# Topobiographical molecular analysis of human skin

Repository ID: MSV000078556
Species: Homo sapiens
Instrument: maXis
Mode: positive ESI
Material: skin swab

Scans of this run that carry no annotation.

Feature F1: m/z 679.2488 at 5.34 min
365.134 100
337.105 81
338.109 26
366.138 21
367.147 18
269.046 9
315.697 9
191.085 9
259.159 9
339.107 9

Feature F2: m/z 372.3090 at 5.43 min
372.311 100
313.237 15
149.060 11
268.257 9
351.188 7
299.249 7
105.072 6
211.205 6
277.202 6
129.076 6

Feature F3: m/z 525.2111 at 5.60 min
525.211 100
471.333 16
447.793 12
255.233 11
203.152 11
361.227 11
414.189 11
439.392 11
133.060 10
187.147 10

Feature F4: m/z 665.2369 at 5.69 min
351.119 100
337.102 72
338.109 18
352.119 18
645.046 12
353.128 10
286.176 8
559.978 7
141.100 7
167.101 7

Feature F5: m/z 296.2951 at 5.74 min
296.295 100
251.201 10
209.159 8
235.203 8
119.087 8
219.218 8
143.001 7
175.067 7
261.237 7
266.174 7

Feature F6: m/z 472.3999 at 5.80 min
472.399 100
300.286 38
301.291 18
363.380 15
119.087 11
282.280 9
137.058 8
127.051 8
281.236 8
320.211 8

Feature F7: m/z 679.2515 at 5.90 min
337.104 100
365.136 95
338.108 22
366.135 14
677.321 11
121.098 8
339.190 7
353.201 7
333.101 6
317.180 6

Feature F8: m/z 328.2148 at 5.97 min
312.325 100
231.234 19
294.318 15
282.311 8
120.061 6
126.138 6
268.305 6
311.191 6
326.245 6
265.266 5

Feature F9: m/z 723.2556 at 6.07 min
381.109 100
382.114 35
383.110 14
105.035 5
163.072 3
383.152 3
381.025 3
371.123 2
384.105 2
132.094 2

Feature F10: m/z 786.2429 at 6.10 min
444.097 100
462.105 37
105.032 21
445.095 21
463.108 13
446.095 11
163.075 10
466.098 9
244.207 8
104.852 7

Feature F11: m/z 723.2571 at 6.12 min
381.110 100
382.113 34
383.111 11
384.110 3
105.036 2
283.166 2
151.080 2
455.000 2
365.130 2
267.070 2

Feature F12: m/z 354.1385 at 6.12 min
354.137 100
105.033 15
163.075 15
293.117 15
106.034 10
253.077 8
335.191 8
294.118 7
145.063 7
261.095 7
